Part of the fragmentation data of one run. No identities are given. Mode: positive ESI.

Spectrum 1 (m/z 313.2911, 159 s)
strong (>30%): 136.834 155.078 257.212 288.991 294.191 296.285 298.055 307.075 307.869
medium (5-30%): 123.134 227.178 231.178 251.838 282.991

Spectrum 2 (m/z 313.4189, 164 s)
strong (>30%): 137.091 166.085 177.037 187.898 236.992 241.178 241.803 254.084 257.192 272.866 293.877 295.142
medium (5-30%): 122.959 296.210

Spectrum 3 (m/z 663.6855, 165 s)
strong (>30%): 551.272 607.307
medium (5-30%): 495.193 549.224 552.285 608.238 609.329
weak (<5%): 496.186 550.208 553.351 599.930 624.337 640.272 645.909

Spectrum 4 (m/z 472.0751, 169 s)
strong (>30%): 310.084 336.131 337.103 338.184 444.207 444.832 445.253
medium (5-30%): 233.983 236.043 340.020 340.319 426.164 443.101 445.936

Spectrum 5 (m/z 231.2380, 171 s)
strong (>30%): 175.074 213.080
medium (5-30%): 149.172 170.135 171.112 182.030 186.241 188.027 197.960 203.022 207.803 213.201 214.023 227.973

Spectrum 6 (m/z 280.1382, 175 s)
strong (>30%): 180.050
medium (5-30%): 150.008 153.013 181.121 182.080 201.041 216.828 218.966 219.198 221.044 245.259 247.964 249.074 263.164

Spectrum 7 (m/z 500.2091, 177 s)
strong (>30%): 337.174 338.144 339.162 435.993 471.051 472.057 472.288 473.264
medium (5-30%): 233.930 440.112 453.064 468.021 482.002 483.856

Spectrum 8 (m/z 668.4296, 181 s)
strong (>30%): 196.120 210.199 214.141 228.126 310.133 455.261 555.275 595.490 614.877 623.524 633.817 645.992 650.039 663.248

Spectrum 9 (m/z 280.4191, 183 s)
strong (>30%): 180.068
medium (5-30%): 153.088 181.040 182.134 235.051 245.221 247.193 248.984 250.923 252.032 261.204 263.090 264.107 266.014

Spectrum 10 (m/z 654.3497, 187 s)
strong (>30%): 196.156 210.109 214.136 541.162 608.975 646.335
medium (5-30%): 548.807 566.043 573.616 592.035 594.799 602.214 611.183 651.277

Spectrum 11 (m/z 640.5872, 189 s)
strong (>30%): 196.090 214.144 310.113 427.205 527.282 568.005 612.120
medium (5-30%): 197.183 311.014 535.818 551.991 618.098 621.572 622.034

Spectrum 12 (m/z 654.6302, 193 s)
strong (>30%): 196.131 210.186 214.085 228.118 527.306 592.841 609.838 637.910
medium (5-30%): 211.167 541.253 606.876 626.385 630.023 630.362

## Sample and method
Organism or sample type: Fungi
Instrument: amaZon X
Preparation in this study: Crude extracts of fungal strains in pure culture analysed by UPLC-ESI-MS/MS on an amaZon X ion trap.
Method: UPLC-ESI-MS/MS, amaZon X
Setting: root endosphere isolate
Material: crude extract of pure fungal culture
Dataset: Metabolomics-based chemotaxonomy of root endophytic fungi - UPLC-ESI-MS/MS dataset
